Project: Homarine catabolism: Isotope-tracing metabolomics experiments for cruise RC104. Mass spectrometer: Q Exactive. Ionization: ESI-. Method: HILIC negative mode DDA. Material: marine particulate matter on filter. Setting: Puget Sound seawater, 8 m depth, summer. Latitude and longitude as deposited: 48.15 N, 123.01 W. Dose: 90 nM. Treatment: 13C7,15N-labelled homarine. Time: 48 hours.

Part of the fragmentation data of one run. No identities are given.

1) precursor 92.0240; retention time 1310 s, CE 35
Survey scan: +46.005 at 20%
strong (>30%): 65.013 92.024
weak (<10%): 50.002 51.006

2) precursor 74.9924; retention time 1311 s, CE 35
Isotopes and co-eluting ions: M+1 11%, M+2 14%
strong (>30%): 74.993
weak (<10%): 59.966

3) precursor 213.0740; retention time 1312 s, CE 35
strong (>30%): 213.078
medium (10-30%): 64.969 149.115
weak (<10%): 63.961 65.968 92.049 93.053 136.043 137.046 141.000 142.004 147.100 156.011 157.015

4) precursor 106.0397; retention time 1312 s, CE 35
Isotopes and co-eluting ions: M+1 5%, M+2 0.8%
strong (>30%): 106.040
medium (10-30%): 64.018 65.013
weak (<10%): 79.029

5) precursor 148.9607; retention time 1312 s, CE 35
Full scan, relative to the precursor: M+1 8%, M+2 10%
strong (>30%): 74.993 148.961
weak (<10%): 65.997 106.040

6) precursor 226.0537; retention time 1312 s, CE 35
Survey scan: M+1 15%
strong (>30%): 57.033 156.012 226.054
medium (10-30%): 141.001
weak (<10%): 63.961 74.992 92.049 93.033 199.062 222.104

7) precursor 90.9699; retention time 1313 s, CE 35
strong (>30%): 90.970
weak (<10%): 50.002 61.026 63.922 63.925 64.018 74.989

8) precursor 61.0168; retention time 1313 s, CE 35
strong (>30%): 60.992

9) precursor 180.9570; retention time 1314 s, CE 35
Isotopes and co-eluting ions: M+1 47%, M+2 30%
strong (>30%): 74.993 140.964
medium (10-30%): 158.975
weak (<10%): 82.040 154.040 180.957

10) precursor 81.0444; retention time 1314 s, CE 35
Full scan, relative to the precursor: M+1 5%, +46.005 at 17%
strong (>30%): 81.045
medium (10-30%): 65.013
weak (<10%): 64.018 78.958 79.012

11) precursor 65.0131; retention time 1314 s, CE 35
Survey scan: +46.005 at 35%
strong (>30%): 65.013
weak (<10%): 64.005

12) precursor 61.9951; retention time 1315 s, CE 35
strong (>30%): 61.987 61.995
weak (<10%): 60.992

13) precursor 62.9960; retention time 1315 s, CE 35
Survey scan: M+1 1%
strong (>30%): 62.996
weak (<10%): 60.992

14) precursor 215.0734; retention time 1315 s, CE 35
strong (>30%): 215.073
medium (10-30%): 66.965 148.961 149.115
weak (<10%): 65.957 74.993 93.053 138.038 142.996 144.000 144.008 147.100 174.940 192.951

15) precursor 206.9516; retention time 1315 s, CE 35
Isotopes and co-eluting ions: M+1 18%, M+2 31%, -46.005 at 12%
strong (>30%): 206.952
weak (<10%): 74.993 132.983 188.941

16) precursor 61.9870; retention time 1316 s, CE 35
strong (>30%): 61.987 61.995
weak (<10%): 60.992

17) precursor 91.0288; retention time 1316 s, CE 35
strong (>30%): 91.029
medium (10-30%): 50.002 74.989
weak (<10%): 50.024 57.925 64.018 70.005 73.078

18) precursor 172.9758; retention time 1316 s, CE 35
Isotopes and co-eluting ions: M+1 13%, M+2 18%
strong (>30%): 74.993 132.983 172.976
medium (10-30%): 90.970 146.035 154.959
weak (<10%): 65.013 91.029 106.040 119.024 132.056 133.984 146.071 154.947

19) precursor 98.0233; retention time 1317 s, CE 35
strong (>30%): 98.023
weak (<10%): 66.009 70.029 80.013 80.024

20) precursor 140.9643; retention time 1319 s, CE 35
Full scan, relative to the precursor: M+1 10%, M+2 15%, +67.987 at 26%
strong (>30%): 74.993
weak (<10%): 63.961 99.055 114.009 140.965

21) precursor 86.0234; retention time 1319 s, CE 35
strong (>30%): 86.023
weak (<10%): 56.217 57.725 64.705 68.357 69.158 72.128 72.174 72.197 72.256 72.258 78.978 84.214

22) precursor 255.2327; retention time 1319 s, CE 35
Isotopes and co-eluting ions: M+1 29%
strong (>30%): 255.233
weak (<10%): 74.992 75.993 76.990 148.961 172.976 188.954 215.944 228.932 241.923 241.935 242.923 250.926 250.940

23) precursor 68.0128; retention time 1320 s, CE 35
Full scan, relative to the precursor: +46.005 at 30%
strong (>30%): 50.002 68.013
weak (<10%): 65.997

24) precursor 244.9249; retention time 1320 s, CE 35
strong (>30%): 74.992 219.055
medium (10-30%): 224.906 227.951 231.913 240.940 244.925
weak (<10%): 52.077 75.993 100.034 127.019 218.945

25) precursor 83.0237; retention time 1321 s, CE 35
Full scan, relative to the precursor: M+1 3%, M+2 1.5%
strong (>30%): 83.024
weak (<10%): 65.013 65.997 68.000

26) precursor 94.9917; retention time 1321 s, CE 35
strong (>30%): 76.969 94.992
weak (<10%): 68.013

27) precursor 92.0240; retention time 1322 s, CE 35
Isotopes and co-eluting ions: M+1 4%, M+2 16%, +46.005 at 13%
strong (>30%): 65.013 92.024
weak (<10%): 50.002

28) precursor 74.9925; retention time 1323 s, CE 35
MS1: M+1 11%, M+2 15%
strong (>30%): 74.993

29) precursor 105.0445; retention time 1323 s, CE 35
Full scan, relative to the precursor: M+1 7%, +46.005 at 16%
strong (>30%): 105.045
medium (10-30%): 64.018
weak (<10%): 65.013 73.910 73.988 76.990 78.034

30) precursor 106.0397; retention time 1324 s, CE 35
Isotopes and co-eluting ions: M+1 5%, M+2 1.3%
strong (>30%): 106.040
medium (10-30%): 64.018 65.013
weak (<10%): 79.029 85.926 87.924 102.922
